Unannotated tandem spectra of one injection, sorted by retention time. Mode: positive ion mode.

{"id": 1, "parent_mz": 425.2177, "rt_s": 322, "data": [[425.2196, 100], [405.2808, 12], [361.2332, 13], [313.2045, 17], [309.0316, 21], [308.1343, 59], [294.1295, 34], [281.1526, 31], [280.1448, 96], [276.2307, 15], [270.1474, 10], [266.1254, 20], [253.2180, 15], [237.1073, 13], [235.1224, 12], [225.2252, 16], [129.0680, 25], [111.0809, 25]]}

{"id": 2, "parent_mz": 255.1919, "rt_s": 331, "data": [[255.1909, 100], [247.1210, 13], [243.7221, 3], [239.1281, 15], [238.9130, 12], [221.1876, 15], [213.0087, 9], [177.1718, 10], [153.1419, 12], [123.9694, 15]]}

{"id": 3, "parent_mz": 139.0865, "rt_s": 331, "data": [[139.0885, 100], [109.0774, 10], [98.9611, 6], [96.0503, 7], [91.0548, 10]]}

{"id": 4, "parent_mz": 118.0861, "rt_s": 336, "data": [[118.1236, 15], [118.0882, 100], [118.0510, 11]]}

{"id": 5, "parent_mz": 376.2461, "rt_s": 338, "data": [[376.2407, 82], [374.2126, 55], [332.8616, 37], [331.2191, 100], [331.1232, 65], [315.0184, 77], [299.2619, 48], [281.0383, 89], [255.2185, 69], [233.1271, 70], [228.9785, 48], [211.2067, 56], [198.8680, 62], [156.9648, 38]]}

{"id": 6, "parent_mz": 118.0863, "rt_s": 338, "data": [[118.0877, 100], [114.0681, 13]]}

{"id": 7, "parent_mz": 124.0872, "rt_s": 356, "data": [[124.0856, 100], [108.0458, 17]]}

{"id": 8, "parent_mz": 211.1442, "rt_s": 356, "data": [[211.1405, 100], [183.1449, 10], [177.1618, 10], [164.9323, 7]]}

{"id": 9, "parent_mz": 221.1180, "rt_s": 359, "data": [[221.1171, 100], [213.0500, 5], [203.1060, 13], [180.9383, 3], [179.1021, 12], [175.1013, 10], [166.0536, 4], [165.0548, 18], [161.0924, 8], [156.1095, 10], [129.1035, 7]]}

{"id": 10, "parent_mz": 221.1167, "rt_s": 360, "data": [[221.1142, 100], [204.1102, 10], [203.1037, 15], [179.1090, 19], [175.0886, 9], [167.0567, 8], [165.0574, 24], [165.0111, 5], [161.0994, 25], [109.0997, 11]]}

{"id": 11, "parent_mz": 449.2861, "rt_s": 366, "data": [[449.2911, 100], [447.3051, 4], [447.2852, 4], [429.3242, 2], [428.2218, 4], [423.0507, 5], [388.8615, 3], [367.2295, 5], [336.1717, 4], [303.2032, 3], [189.9553, 5], [140.0692, 5]]}

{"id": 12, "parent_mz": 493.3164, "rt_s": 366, "data": [[493.3099, 100], [491.3164, 8], [473.3441, 25], [456.0424, 9], [442.2600, 10], [428.2067, 10], [421.2139, 11], [411.2766, 14], [360.2357, 10], [322.0903, 29], [282.2029, 12], [280.1963, 8], [278.1724, 7], [235.1613, 14], [228.1822, 8], [221.1108, 8], [219.1037, 15], [126.0414, 9]]}

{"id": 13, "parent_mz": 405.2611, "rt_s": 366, "data": [[405.2584, 100], [403.2115, 11], [401.3310, 9], [365.0459, 8], [333.2733, 11], [268.8372, 11], [260.1162, 14], [243.1033, 12], [239.0742, 12], [235.0881, 10], [210.8154, 4], [172.1155, 12], [130.0871, 11]]}

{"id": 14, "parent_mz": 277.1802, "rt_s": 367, "data": [[236.1517, 27], [235.1796, 75], [232.9872, 51], [221.1177, 57], [219.1460, 75], [219.0320, 29], [203.0987, 48], [193.1282, 58], [183.0499, 100], [179.1062, 41], [165.0490, 47], [161.0843, 31], [159.1158, 72], [130.9824, 57]]}

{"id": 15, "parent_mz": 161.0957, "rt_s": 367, "data": [[133.0618, 51], [116.9969, 100], [88.0793, 89]]}

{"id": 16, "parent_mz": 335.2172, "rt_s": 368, "data": [[319.2823, 42], [280.2557, 45], [198.1909, 47], [173.0583, 100], [138.9069, 76]]}

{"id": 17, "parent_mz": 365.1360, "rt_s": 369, "data": [[365.1391, 100], [363.2904, 13], [361.2551, 9], [345.3259, 9], [307.1718, 5], [300.0838, 14], [196.8237, 8], [179.0616, 7], [175.0040, 9]]}

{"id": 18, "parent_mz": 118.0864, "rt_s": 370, "data": [[118.0845, 100], [113.9693, 10]]}

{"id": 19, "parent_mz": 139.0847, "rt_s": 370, "data": [[139.0858, 100], [91.0604, 12]]}

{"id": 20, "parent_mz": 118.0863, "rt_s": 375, "data": [[118.0838, 100], [109.1749, 4]]}

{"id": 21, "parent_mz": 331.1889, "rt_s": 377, "data": [[331.1853, 100], [329.1738, 4], [285.2078, 6], [277.1354, 8], [276.1311, 4], [275.2617, 5], [275.1589, 11], [275.1276, 31], [262.0298, 5], [258.0771, 5], [200.9072, 7], [181.1255, 5], [100.1082, 8]]}

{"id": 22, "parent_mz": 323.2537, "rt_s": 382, "data": [[206.9630, 20], [183.0390, 100], [180.1379, 83], [157.0916, 53]]}

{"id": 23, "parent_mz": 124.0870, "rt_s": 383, "data": [[124.0860, 100], [123.0904, 17], [123.0464, 9]]}

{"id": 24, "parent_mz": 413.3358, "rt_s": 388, "data": [[413.3391, 100], [411.1110, 8], [411.0818, 5], [411.0623, 5], [397.3030, 9], [395.3301, 22], [381.7170, 5], [353.3202, 5], [294.2365, 6], [240.1414, 10], [189.1199, 7], [176.1108, 14], [176.0704, 9], [175.1034, 63], [142.9441, 8], [129.1277, 7], [129.1007, 10], [112.0795, 35]]}

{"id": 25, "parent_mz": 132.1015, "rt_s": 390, "data": [[132.1001, 100], [121.9657, 27], [86.0956, 13]]}

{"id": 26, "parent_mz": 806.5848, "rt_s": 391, "data": [[803.4662, 10], [596.2378, 7], [507.2656, 7], [422.3170, 16], [422.2957, 11], [421.3014, 100], [408.2276, 8], [398.2432, 11], [386.2833, 19], [383.8044, 6], [362.2264, 8], [318.1009, 8], [270.2838, 8], [231.0744, 11], [224.0021, 8], [217.1176, 8], [201.1282, 8], [199.1026, 9]]}

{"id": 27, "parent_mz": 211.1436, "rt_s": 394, "data": [[211.1442, 100], [183.1449, 11]]}

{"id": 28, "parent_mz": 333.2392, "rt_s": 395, "data": [[275.0932, 98], [259.1311, 52], [256.0390, 57], [227.9136, 73], [195.9433, 75], [179.1383, 70], [145.1522, 30], [132.1012, 100]]}

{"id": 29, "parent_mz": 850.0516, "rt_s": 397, "data": [[850.0518, 39], [808.8399, 17], [808.0069, 100], [760.4916, 17], [675.9768, 23], [675.9188, 19], [543.9745, 17], [520.9232, 19], [482.1842, 17], [449.3404, 22], [440.0161, 20], [427.3560, 93], [421.3087, 20], [258.1352, 17], [224.0792, 27], [213.0601, 30], [212.9202, 23], [175.1149, 30]]}

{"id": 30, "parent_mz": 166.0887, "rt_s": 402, "data": [[143.9933, 53], [127.9389, 12], [120.0828, 100], [84.9595, 20]]}

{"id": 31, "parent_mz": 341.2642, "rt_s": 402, "data": [[331.2226, 48], [323.1033, 52], [313.1936, 97], [310.2700, 72], [304.1610, 45], [298.1486, 76], [263.1418, 69], [197.2081, 100], [179.1218, 34], [123.1196, 94], [107.9694, 54], [85.0783, 45]]}

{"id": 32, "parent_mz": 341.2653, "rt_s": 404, "data": [[341.2645, 100], [339.2606, 21], [319.0433, 23], [291.1992, 6], [253.9379, 20], [229.1980, 18], [171.0062, 25]]}

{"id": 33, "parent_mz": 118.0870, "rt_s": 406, "data": [[118.0868, 100], [117.9636, 19], [117.1081, 11]]}

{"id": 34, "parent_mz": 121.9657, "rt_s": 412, "data": [[121.9643, 100], [113.9587, 15], [112.9705, 23], [108.9628, 25], [105.0677, 16], [95.9490, 4], [93.0731, 20]]}

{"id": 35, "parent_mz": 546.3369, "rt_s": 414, "data": [[509.2873, 8], [489.3158, 8], [488.2963, 45], [487.3004, 77], [432.2420, 16], [431.2421, 29], [431.1950, 17], [376.1873, 6], [376.1105, 7], [375.1702, 100], [375.1060, 10], [322.1423, 5], [321.1043, 8], [319.1010, 25], [264.0544, 10], [264.0260, 9], [263.0442, 48], [239.2277, 9]]}

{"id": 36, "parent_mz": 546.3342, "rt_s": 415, "data": [[491.3744, 6], [489.3008, 6], [488.2962, 24], [487.2955, 100], [487.2084, 7], [432.2304, 13], [431.2318, 33], [431.1120, 9], [428.1516, 7], [393.1793, 9], [377.1716, 10], [376.1663, 36], [375.1780, 58], [361.0063, 8], [343.0834, 7], [319.1072, 47], [318.9891, 6], [263.0468, 26]]}

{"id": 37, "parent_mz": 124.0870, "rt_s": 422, "data": [[124.0899, 100], [105.9549, 14], [84.9415, 16]]}

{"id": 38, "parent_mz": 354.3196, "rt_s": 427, "data": [[354.3180, 60], [352.3351, 61], [333.9836, 30], [332.3152, 27], [330.9297, 38], [327.2224, 40], [317.7726, 37], [313.2516, 32], [296.1548, 40], [230.1222, 42], [230.0370, 58], [163.1107, 49], [154.0853, 42], [139.0621, 41], [119.0518, 43], [113.0815, 42], [99.0522, 56], [95.0175, 100]]}

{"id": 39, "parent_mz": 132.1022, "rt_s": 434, "data": [[132.0992, 100], [122.0036, 5], [121.9667, 82], [86.0968, 24]]}

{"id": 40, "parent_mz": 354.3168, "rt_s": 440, "data": [[354.3203, 100], [337.3406, 15], [337.2140, 16], [332.3008, 39], [331.2996, 57], [314.2771, 30], [313.2840, 26], [310.3036, 34], [306.1151, 26], [298.9997, 9], [289.2473, 34], [244.0450, 11], [231.1507, 29], [230.1391, 35], [219.2061, 29], [201.1560, 28], [172.0791, 41], [142.9490, 18]]}

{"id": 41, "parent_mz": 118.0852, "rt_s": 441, "data": [[118.0834, 100], [89.9079, 14]]}

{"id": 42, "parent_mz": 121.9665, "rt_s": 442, "data": [[121.9665, 100], [112.9717, 14], [106.0724, 5]]}

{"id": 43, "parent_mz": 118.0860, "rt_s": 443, "data": [[118.1211, 12], [118.0854, 100], [118.0578, 13], [117.7724, 5]]}

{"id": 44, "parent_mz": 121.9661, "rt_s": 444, "data": [[121.9654, 100], [106.0756, 10]]}

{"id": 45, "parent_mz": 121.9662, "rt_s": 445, "data": [[121.9656, 100], [105.0676, 9]]}

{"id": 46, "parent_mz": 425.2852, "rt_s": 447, "data": [[425.2915, 100], [423.3345, 2], [423.1920, 6], [423.0506, 5], [411.1797, 7], [388.8710, 7], [387.1234, 6], [371.9760, 3], [365.2506, 5], [336.8029, 6], [323.1457, 6], [305.2424, 6], [256.8253, 8], [248.2556, 3], [231.1008, 6], [223.1175, 7], [222.1250, 7], [217.0256, 4]]}

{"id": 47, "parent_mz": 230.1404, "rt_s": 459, "data": [[214.8123, 59], [189.1101, 97], [181.1040, 100], [115.0775, 93]]}

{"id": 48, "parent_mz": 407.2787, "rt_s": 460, "data": [[384.1594, 26], [284.8429, 38], [218.1545, 100], [217.7626, 26], [197.1127, 64], [173.1328, 93], [173.0094, 59], [112.0845, 85]]}

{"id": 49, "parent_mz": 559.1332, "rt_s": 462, "data": [[559.1385, 100], [539.3284, 14], [496.1781, 15], [377.0573, 10], [375.0677, 12], [357.0713, 10], [289.1629, 12], [288.0072, 9], [273.1043, 11], [272.8026, 14], [265.7730, 13], [243.1278, 13], [228.1272, 14], [226.0444, 15], [224.0714, 23], [223.0722, 13], [171.1154, 13], [166.9106, 11]]}

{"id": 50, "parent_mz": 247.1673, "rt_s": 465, "data": [[219.1549, 17], [206.1425, 25], [164.1165, 5], [124.0891, 100]]}

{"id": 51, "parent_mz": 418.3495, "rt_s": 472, "data": [[416.3344, 16], [416.2502, 16], [407.0272, 22], [372.2465, 26], [359.3085, 46], [359.2716, 33], [342.2964, 20], [342.1216, 14], [341.3347, 17], [341.3082, 28], [341.2640, 28], [322.3041, 19], [314.1374, 17], [303.2794, 22], [268.2668, 16], [267.2700, 100], [109.1006, 39], [106.0480, 20]]}

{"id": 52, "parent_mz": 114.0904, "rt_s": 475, "data": [[114.0919, 100], [90.0365, 4]]}

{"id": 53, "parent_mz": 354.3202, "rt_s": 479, "data": [[354.3182, 52], [338.3253, 14], [332.2966, 11], [331.3050, 100], [331.2654, 14], [314.2870, 14], [250.9525, 6], [250.8366, 5], [239.0231, 15], [196.8518, 7], [175.0682, 16], [161.1233, 12], [147.0838, 15]]}

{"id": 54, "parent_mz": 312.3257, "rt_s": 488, "data": [[312.3303, 100], [310.2827, 7], [295.1324, 10], [293.0498, 6], [272.2678, 7], [270.2775, 15], [254.8330, 8], [245.9927, 4], [237.1069, 7], [162.9041, 12]]}

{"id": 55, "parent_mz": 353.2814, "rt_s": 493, "data": [[351.2617, 32], [331.3007, 100], [327.3060, 56], [319.3499, 13], [319.2564, 26], [301.2440, 29], [297.0944, 61], [292.1602, 33], [291.1562, 32], [253.2095, 32], [253.1022, 29], [237.1112, 39], [211.0896, 42], [198.8633, 32], [137.0595, 44], [111.0655, 56]]}

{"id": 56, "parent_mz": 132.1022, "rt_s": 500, "data": [[132.0998, 69], [123.9469, 6], [122.9550, 6], [121.9668, 100], [121.9382, 6], [116.0738, 5], [115.9628, 5], [104.9555, 8], [103.9487, 8], [90.0572, 7], [88.8806, 22], [86.0939, 22]]}

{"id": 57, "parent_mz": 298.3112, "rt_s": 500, "data": [[257.2407, 61], [257.1902, 85], [256.2694, 83], [253.2440, 100], [155.9910, 61], [155.0598, 74], [140.9529, 96]]}

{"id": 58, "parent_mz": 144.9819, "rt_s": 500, "data": [[144.9807, 100], [131.9609, 10], [121.9669, 97], [103.9530, 11]]}

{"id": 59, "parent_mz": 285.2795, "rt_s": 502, "data": [[268.1474, 33], [267.1907, 17], [266.2930, 83], [266.1144, 80], [248.1421, 56], [243.2289, 91], [228.8239, 30], [211.8225, 100], [209.0914, 66], [188.1038, 80], [155.0674, 91], [89.0570, 66]]}

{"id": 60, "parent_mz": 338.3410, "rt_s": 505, "data": [[317.2902, 100], [303.3026, 55], [301.7868, 33], [263.2734, 48], [257.1040, 30], [247.2565, 60], [223.8794, 57], [217.1194, 68], [133.0697, 95], [125.0949, 45], [111.1158, 85], [97.0902, 80]]}

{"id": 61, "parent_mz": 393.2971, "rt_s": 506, "data": [[391.2215, 69], [391.1665, 20], [352.0178, 26], [265.1475, 43], [251.1279, 57], [239.2258, 47], [215.1265, 31], [168.1931, 16], [167.0360, 81], [151.0319, 47], [149.0136, 95], [113.1338, 100], [113.1189, 48]]}

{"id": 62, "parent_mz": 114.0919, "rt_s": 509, "data": [[114.0943, 100], [114.0669, 26], [114.0256, 14]]}

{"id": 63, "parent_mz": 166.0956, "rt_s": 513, "data": [[166.0928, 100], [124.0863, 26], [120.0771, 17], [80.9535, 6]]}

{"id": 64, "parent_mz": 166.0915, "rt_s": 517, "data": [[124.0913, 100], [124.0639, 68], [80.9426, 90]]}

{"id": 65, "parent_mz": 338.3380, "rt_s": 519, "data": [[338.3353, 100], [326.8119, 6], [321.2582, 4], [301.0118, 6], [295.1682, 6], [279.0889, 16], [257.1855, 12], [243.8459, 14], [198.1861, 28], [169.9898, 9], [111.1144, 9], [111.0340, 40], [93.0699, 14]]}

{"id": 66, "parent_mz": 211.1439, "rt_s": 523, "data": [[211.1471, 100], [185.1959, 4], [183.1550, 9], [153.0986, 24], [127.0898, 31]]}

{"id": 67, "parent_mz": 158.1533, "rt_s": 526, "data": [[158.1518, 100], [115.9547, 13], [102.0907, 22], [98.0562, 17]]}

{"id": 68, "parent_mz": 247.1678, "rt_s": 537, "data": [[233.8778, 8], [231.1373, 24], [187.1021, 31], [186.1079, 33], [162.9080, 24], [124.0886, 100], [80.9477, 23]]}

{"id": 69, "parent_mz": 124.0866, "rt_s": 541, "data": [[124.0866, 100], [105.9548, 1]]}

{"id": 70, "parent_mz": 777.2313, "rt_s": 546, "data": [[777.2273, 15], [663.4568, 12], [503.1049, 23], [446.1147, 13], [445.1226, 57], [429.0885, 28], [389.1213, 14], [373.0943, 22], [372.1006, 26], [371.1026, 100], [357.0660, 14], [356.0818, 14], [355.0631, 33], [300.0640, 13], [299.0642, 42], [297.0792, 22], [267.0052, 13], [223.0652, 32]]}

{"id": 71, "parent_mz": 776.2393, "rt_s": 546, "data": [[693.9907, 22], [446.1175, 27], [445.1169, 64], [429.0816, 38], [373.0845, 33], [372.0992, 38], [371.0979, 100], [359.0264, 36], [356.0704, 32], [355.0750, 64], [299.0644, 65], [297.0818, 24], [285.0023, 36], [283.0375, 32], [281.0479, 24], [266.9980, 19], [225.0481, 31], [223.0694, 27]]}

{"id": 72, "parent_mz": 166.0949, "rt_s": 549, "data": [[166.0976, 100], [124.0877, 8], [120.0818, 34]]}

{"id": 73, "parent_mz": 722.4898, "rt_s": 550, "data": [[685.4358, 25], [664.4480, 100], [663.4510, 91], [663.3503, 14], [607.3852, 33], [553.3207, 13], [552.3246, 19], [551.5209, 13], [551.3243, 55], [496.2563, 20], [495.2657, 47], [495.2172, 14], [440.1964, 13], [439.1916, 59], [439.1425, 13], [383.1364, 40], [327.0800, 53], [251.0347, 19]]}

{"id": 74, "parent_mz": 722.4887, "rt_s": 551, "data": [[665.4612, 22], [664.4332, 51], [663.4525, 100], [607.3922, 29], [551.3260, 57], [551.2853, 20], [497.2743, 26], [495.2687, 84], [495.1959, 15], [440.2066, 21], [439.1947, 43], [406.2080, 15], [387.0268, 14], [384.1443, 23], [383.1431, 17], [357.1554, 16], [327.0658, 13], [111.1191, 12]]}

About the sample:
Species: Staphylococcus epidermidis
Mass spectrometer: maXis
Run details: extract: methanol; medium: Tryptic Soy Broth; material: bacterial culture supernatant extract; setting: healthy human skin isolate
Project: Staphylococcus healthy skin isolates
